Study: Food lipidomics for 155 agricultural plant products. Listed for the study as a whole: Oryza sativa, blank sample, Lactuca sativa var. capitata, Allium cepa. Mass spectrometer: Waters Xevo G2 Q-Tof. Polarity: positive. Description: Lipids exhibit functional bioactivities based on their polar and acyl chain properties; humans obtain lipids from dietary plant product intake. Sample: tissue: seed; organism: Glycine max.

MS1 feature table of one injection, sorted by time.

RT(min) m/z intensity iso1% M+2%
0.19 283.1500 6.6e2 - -
0.19 123.0783 1.4e3 - -
0.19 255.1176 8.4e2 - -
0.19 246.1659 7.4e2 - -
0.19 211.0976 7.2e2 - -
0.20 213.1135 1.1e3 - -
0.20 119.0895 1.1e3 - -
0.20 288.1819 9.5e2 - -
0.20 193.1254 8.3e2 - -
0.20 212.1395 7.7e2 - -
0.20 209.1188 7.3e2 - -
0.20 244.1432 5.7e2 - -
0.20 304.1719 5.6e2 - -
0.20 258.1678 5.4e2 - -
0.20 199.1342 5.4e2 - -
0.20 257.1302 5.4e2 - -
0.20 121.0995 5.3e2 - -
0.20 171.1013 1.1e3 - -
0.20 213.1476 8.1e2 - -
0.20 185.1132 6.4e2 - -
0.21 253.1397 8.8e2 - -
0.21 225.1104 8.7e2 - -
0.21 245.1402 8.9e2 - -
0.21 155.0724 8.2e2 - -
0.21 243.1229 7.0e2 - -
0.21 111.0804 6.5e2 - -
0.21 209.1147 6.3e2 - -
0.21 223.1343 5.7e2 - -
0.21 201.1117 5.2e2 - -
0.22 171.1517 8.6e2 - -
0.24 254.1604 8.7e2 - -
0.24 265.0831 6.0e2 - -
0.26 434.1157 2.8e3 - -
0.26 132.1148 2.3e3 - -
0.26 327.1216 1.2e3 - -
0.26 267.1607 7.2e2 - -
0.26 269.1382 6.7e2 - -
0.26 321.1708 6.3e2 - -
0.28 239.1492 3.6e3 - -
0.28 151.0972 3.4e3 - -
0.28 175.1188 2.0e3 - -
0.28 114.0930 1.6e3 - -
0.28 323.1843 1.2e3 - -
0.28 135.1004 1.1e3 - -
0.28 241.0844 9.5e2 - -
0.28 217.1058 8.3e2 - -
0.28 173.0811 6.6e2 - -
0.28 107.0713 6.6e2 - -
0.28 227.0684 5.5e2 - -
0.31 193.1218 2.2e3 - -
0.31 273.0713 1.3e3 - -
0.31 365.1067 1.2e3 - -
0.31 205.0973 1.2e3 - -
0.31 156.0651 1.1e3 - -
0.31 251.1289 9.5e2 - -
0.31 169.1225 8.8e2 - -
0.31 141.0916 8.4e2 - -
0.31 163.1092 6.9e2 - -
0.34 440.2474 3.5e3 - -
0.34 268.1053 3.2e3 - -
0.34 172.1335 1.8e3 - -
0.34 251.1852 1.6e3 - -
0.34 227.1647 9.3e2 - -
0.34 215.1237 8.6e2 - -
0.34 238.1787 7.9e2 - -
0.34 127.0764 6.8e2 - -
0.34 257.1351 6.3e2 - -
0.34 139.1152 6.1e2 - -
0.34 203.0915 5.9e2 - -
0.34 243.1576 5.4e2 - -
0.36 531.1040 2.1e3 - -
0.36 225.1445 9.7e2 - -
0.36 268.0991 8.7e2 - -
0.36 318.1854 6.7e2 - -
0.36 183.1394 6.5e2 - -
0.36 185.0837 6.3e2 - -
0.36 117.0906 5.5e2 - -
0.36 139.1111 5.4e2 - -
0.37 163.1300 1.2e3 - -
0.37 367.2468 1.1e3 - -
0.37 269.2463 1.1e3 - -
0.37 151.1132 7.6e2 - -
0.37 288.1755 7.3e2 - -
0.37 205.0861 7.0e2 - -
0.37 101.0602 6.1e2 - -
0.39 427.2680 2.9e3 29 -
0.39 422.3091 1.5e3 - -
0.39 223.1334 8.8e2 - -
0.39 216.1619 5.9e2 - -
0.39 181.0850 5.3e2 - -
0.40 255.1632 1.4e3 - -
0.40 188.9555 1.3e3 - -
0.40 253.1794 1.2e3 - -
0.40 209.1553 1.1e3 - -
0.40 349.2377 9.4e2 - -
0.40 347.2544 9.1e2 - -
0.40 181.1163 8.2e2 - -
0.40 139.0785 7.1e2 - -
0.40 256.1868 6.3e2 - -
0.40 241.1367 5.9e2 - -
0.40 163.0738 5.3e2 - -
0.41 229.1438 2.1e3 - -
0.41 311.2214 2.0e3 - -
0.41 367.1907 1.9e3 - -
0.41 167.1067 1.3e3 - -
0.41 309.2042 1.3e3 - -
0.41 215.1602 9.3e2 - -
0.41 177.1271 5.6e2 - -
0.43 205.1442 3.5e3 - -
0.43 173.1187 2.0e3 - -
0.43 683.4655 1.2e3 - -
0.43 187.0977 1.1e3 - -
0.43 681.4552 9.2e2 - -
0.43 211.0972 9.0e2 - -
0.43 267.1457 8.1e2 - -
0.43 165.0903 8.0e2 - -
0.43 295.1862 7.8e2 - -
0.43 370.2051 6.6e2 - -
0.43 272.1892 6.2e2 - -
0.43 125.0978 5.6e2 - -
0.43 679.4416 5.4e2 - -
0.43 327.2165 5.4e2 - -
0.45 155.1073 2.6e3 - -
0.45 223.1694 2.0e3 - -
0.45 239.1270 1.3e3 - -
0.45 213.1135 1.2e3 - -
0.45 209.1180 1.1e3 - -
0.45 368.1901 1.0e3 - -
0.45 291.1893 9.1e2 - -
0.45 335.2364 7.6e2 - -
0.45 338.2711 6.7e2 - -
0.45 228.1966 3.7e3 25 -
0.45 274.1663 1.1e3 - -
0.45 225.1146 8.9e2 - -
0.45 159.1157 8.0e2 - -
0.45 127.0736 7.5e2 - -
0.45 255.1252 6.3e2 - -
0.45 329.2359 6.2e2 - -
0.45 236.1718 5.6e2 - -
0.46 271.1504 8.2e2 - -
0.46 227.1956 7.4e2 - -
0.46 311.1835 7.1e2 - -
0.46 338.2622 7.0e2 - -
0.46 334.1817 6.4e2 - -
0.47 171.1017 1.3e3 - -
0.47 177.0554 1.3e3 - -
0.47 226.1814 9.0e2 - -
0.47 391.2826 7.1e2 38 -
0.47 271.1907 6.4e2 - -
0.47 237.1850 5.7e2 - -
0.47 194.1214 5.4e2 - -
0.47 349.2762 2.1e3 - -
0.47 313.2357 1.8e3 - -
0.47 360.2746 1.0e3 - -
0.47 207.1374 8.0e2 - -
0.47 199.0982 7.9e2 - -
0.47 225.1838 5.4e2 - -
0.48 291.1944 1.9e3 - -
0.48 225.1080 1.4e3 - -
0.48 181.1236 1.1e3 - -
0.48 267.1559 9.3e2 - -
0.48 155.0710 7.0e2 - -
0.48 362.2823 1.0e3 - -
0.48 227.2007 1.0e3 - -
0.48 209.1149 9.0e2 - -
0.48 296.2377 7.6e2 - -
0.48 203.1275 6.9e2 - -
0.48 193.1593 6.2e2 - -
0.48 286.1736 5.4e2 - -
0.49 235.1702 2.4e3 - -
0.49 369.2026 2.2e3 - -
0.49 223.0967 7.5e2 - -
0.49 330.2626 7.4e2 - -
0.49 276.2035 1.5e3 - -
0.49 170.1302 1.3e3 - -
0.49 214.1531 1.0e3 - -
0.49 262.1683 9.0e2 - -
0.49 187.1007 7.2e2 - -
0.49 1070.5598 6.5e2 - -
0.49 278.2222 6.3e2 - -
0.49 153.0941 1.5e3 - -
0.49 354.2331 1.4e3 30 -
0.50 255.1980 1.3e3 - -
0.50 239.1298 1.1e3 - -
0.50 149.9304 1.0e3 - -
0.50 127.0777 7.6e2 - -
0.50 307.1836 6.8e2 - -
0.50 279.1578 2.1e3 28 -
0.50 362.2896 9.4e2 - -
0.50 199.1307 5.9e2 - -
0.51 277.2153 1.7e3 - -
0.51 253.1452 1.0e3 - -
0.51 185.1171 9.9e2 - -
0.51 248.1705 7.5e2 - -
0.51 179.1080 6.8e2 - -
0.51 251.1890 6.8e2 - -
0.51 243.1238 6.7e2 - -
0.51 357.2838 1.7e3 - -
0.51 296.2274 9.4e2 - -
0.51 391.2850 7.2e2 - -
0.51 211.1704 7.2e2 - -
0.51 193.1602 6.3e2 - -
0.52 246.1696 1.4e3 - -
0.52 205.0888 7.5e2 - -
0.52 229.1052 6.1e2 - -
0.52 175.1503 5.9e2 - -
0.52 256.1589 5.7e2 - -
0.52 221.1524 8.3e2 - -
0.52 177.1244 6.1e2 - -
0.52 199.1726 5.4e2 - -
0.53 404.3009 9.0e2 - -
0.53 129.1031 8.1e2 - -
0.53 167.0726 6.7e2 - -
0.53 109.0659 6.1e2 - -
0.53 167.1092 1.2e3 - -
0.53 153.0902 8.8e2 - -
0.53 267.1983 7.7e2 - -
0.53 165.0933 7.1e2 - -
0.53 311.2296 7.0e2 - -
0.53 151.0994 6.6e2 - -
0.53 215.1277 6.2e2 - -
0.53 234.1300 5.7e2 - -
0.53 227.1974 5.6e2 - -
0.53 229.2025 5.4e2 - -
0.53 141.0912 1.3e3 - -
0.53 245.1366 1.3e3 - -
0.53 357.2772 9.7e2 - -
0.53 269.1787 6.9e2 - -
0.53 211.1030 6.7e2 - -
0.53 283.1551 5.5e2 - -
0.54 244.1544 1.5e3 - -
0.54 262.1635 1.1e3 - -
0.54 425.2386 7.0e2 - -
0.54 255.1900 1.0e3 - -
0.54 204.1223 8.0e2 - -
0.54 193.1262 7.5e2 - -
0.54 251.1607 6.5e2 - -
0.54 229.1916 5.9e2 - -
0.54 272.1852 5.2e2 - -
0.55 276.2011 1.1e3 - -
0.55 369.2090 9.5e2 - -
0.55 111.0838 8.7e2 - -
0.55 269.2497 7.6e2 - -
0.55 169.1210 5.9e2 - -
0.55 121.1014 5.3e2 - -
0.55 296.2290 5.2e2 - -
0.55 260.1444 1.4e3 - -
0.55 274.1646 7.8e2 - -
0.55 227.0827 6.8e2 - -
0.55 393.2803 6.4e2 - -
0.56 387.2776 1.8e3 - -
0.56 1069.5659 1.2e3 - -
0.56 239.1258 1.1e3 - -
0.56 241.1445 1.1e3 - -
0.56 255.1584 1.2e3 - -
0.56 246.1735 7.5e2 - -
0.56 351.2522 5.3e2 - -
0.56 157.0837 1.5e3 - -
0.56 213.1145 1.0e3 - -
0.56 171.1052 9.7e2 - -
0.56 201.1120 8.5e2 - -
0.56 380.2710 6.8e2 - -
0.56 304.1729 6.6e2 - -
0.56 183.1413 6.6e2 - -
0.56 285.1711 6.0e2 - -
0.56 425.2295 5.3e2 - -
0.57 410.2586 1.3e3 - -
0.57 288.1805 1.0e3 - -
0.57 187.1332 8.9e2 - -
0.57 1070.5455 8.4e2 - -
0.57 156.1107 6.5e2 - -
0.57 248.1589 5.2e2 - -
0.57 171.1511 1.2e3 - -
0.57 197.1196 1.0e3 - -
0.57 227.2012 7.3e2 - -
0.57 357.2824 5.6e2 - -
0.57 405.3004 5.4e2 - -
0.58 113.0614 7.4e2 - -
0.58 205.0814 7.2e2 - -
0.58 218.1418 7.1e2 - -
0.58 1070.5616 6.8e2 - -
0.58 199.0957 5.8e2 - -
0.58 239.1609 5.8e2 - -
0.58 269.2434 5.6e2 - -
0.59 229.1413 1.2e3 - -
0.59 262.1658 1.1e3 - -
0.59 209.1158 1.0e3 - -
0.59 253.1442 9.4e2 - -
0.59 257.2080 8.1e2 - -
0.59 223.1326 6.8e2 - -
0.59 271.1891 5.6e2 - -
0.59 251.1847 9.3e2 - -
0.59 253.1799 7.0e2 - -
0.59 255.1954 6.3e2 - -
0.59 151.0974 6.3e2 - -
0.59 277.2134 1.2e3 - -
0.59 255.1998 6.7e2 - -
0.59 251.1285 5.6e2 - -
0.60 229.1455 1.5e3 - -
0.60 387.2699 1.5e3 - -
0.60 258.1307 7.4e2 - -
0.60 290.1651 7.2e2 - -
0.60 246.1702 1.2e3 - -
0.60 171.1443 1.1e3 - -
0.60 245.1369 8.0e2 - -
0.60 257.1404 6.8e2 - -
0.60 156.1070 5.7e2 - -
0.61 183.1014 1.9e3 - -
0.61 269.1333 1.1e3 - -
0.61 269.2494 1.0e3 - -
0.61 255.1181 8.4e2 - -
0.61 329.0040 7.5e2 - -
0.61 125.0602 7.1e2 - -
0.61 181.0863 6.0e2 - -
0.61 269.1702 5.7e2 - -
0.61 165.0942 5.7e2 - -
0.61 225.1492 5.4e2 - -
0.61 293.1718 5.3e2 - -
0.62 139.0504 9.5e2 - -
0.62 288.1846 8.1e2 - -
0.62 155.0697 7.2e2 - -
0.62 327.0094 5.2e2 - -
0.62 195.1211 8.9e2 - -
0.62 294.2132 7.4e2 - -
0.62 244.1563 7.2e2 - -
0.62 185.0807 6.6e2 - -
0.62 272.1495 5.8e2 - -
0.63 213.1103 1.1e3 - -
0.63 271.1840 9.9e2 - -
0.63 280.1597 7.4e2 - -
0.63 302.1918 7.2e2 - -
0.63 167.1075 1.1e3 - -
0.63 173.1177 8.4e2 - -
0.63 223.1755 5.3e2 - -
0.64 144.9832 3.0e3 - -
0.64 288.1798 1.1e3 - -
0.64 134.1175 8.2e2 - -
0.64 391.2784 6.0e2 - -
0.64 253.1826 5.7e2 - -
0.65 188.9581 1.2e3 - -
0.65 923.4994 6.7e2 - -
0.65 223.1275 5.6e2 - -
0.65 227.1705 5.2e2 - -
0.65 213.1481 1.2e3 - -
0.65 255.1941 7.2e2 - -
0.65 257.1446 7.2e2 - -
0.65 119.0920 7.0e2 - -
0.66 293.2088 1.4e3 - -
0.66 245.1436 1.3e3 - -
0.66 380.2856 1.2e3 - -
0.66 205.0870 1.2e3 - -
0.66 267.1243 1.1e3 - -
0.66 173.1136 1.1e3 - -
0.66 290.1609 5.4e2 - -
0.66 269.1757 9.5e2 - -
0.66 267.1567 9.4e2 - -
0.66 231.1597 6.4e2 - -
0.67 275.1976 1.9e3 - -
0.67 255.1609 1.6e3 - -
0.67 199.0995 8.0e2 - -
0.67 251.1296 6.2e2 - -
0.67 185.0833 5.3e2 - -
0.67 411.2710 1.9e3 - -
0.67 149.0279 1.2e3 - -
0.67 262.1612 6.3e2 - -
0.67 283.1555 5.6e2 - -
0.68 213.1132 1.2e3 - -
0.68 211.0975 1.0e3 - -
0.68 195.1015 7.8e2 - -
0.68 121.0999 6.5e2 - -
0.68 227.1661 5.4e2 - -
0.68 353.2214 8.7e2 - -
0.68 188.9616 8.6e2 - -
0.68 101.0616 6.6e2 - -
0.68 255.1566 1.3e3 - -
0.68 241.1450 7.6e2 - -
0.68 924.4980 5.5e2 - -
0.68 185.1547 5.3e2 - -
0.68 281.1745 5.3e2 - -
0.69 251.1902 1.1e3 - -
0.69 359.2988 9.3e2 - -
0.69 239.1282 8.2e2 - -
0.69 199.1296 6.4e2 - -
0.69 353.2424 5.8e2 - -
0.69 239.1620 9.8e2 - -
0.69 201.1151 7.9e2 - -
0.69 255.1276 6.7e2 - -
0.69 257.1846 5.3e2 - -
0.70 149.9295 1.4e3 - -
0.70 245.1399 8.2e2 - -
0.70 111.0807 7.2e2 - -
0.70 258.1226 7.1e2 - -
0.70 272.1575 6.9e2 - -
0.70 285.1722 6.6e2 - -
0.70 187.0967 6.3e2 - -
0.70 276.1445 6.1e2 - -
0.70 146.9813 1.5e3 - -
0.70 171.1518 1.1e3 - -
0.70 333.2013 7.8e2 - -
0.70 197.1545 7.2e2 - -
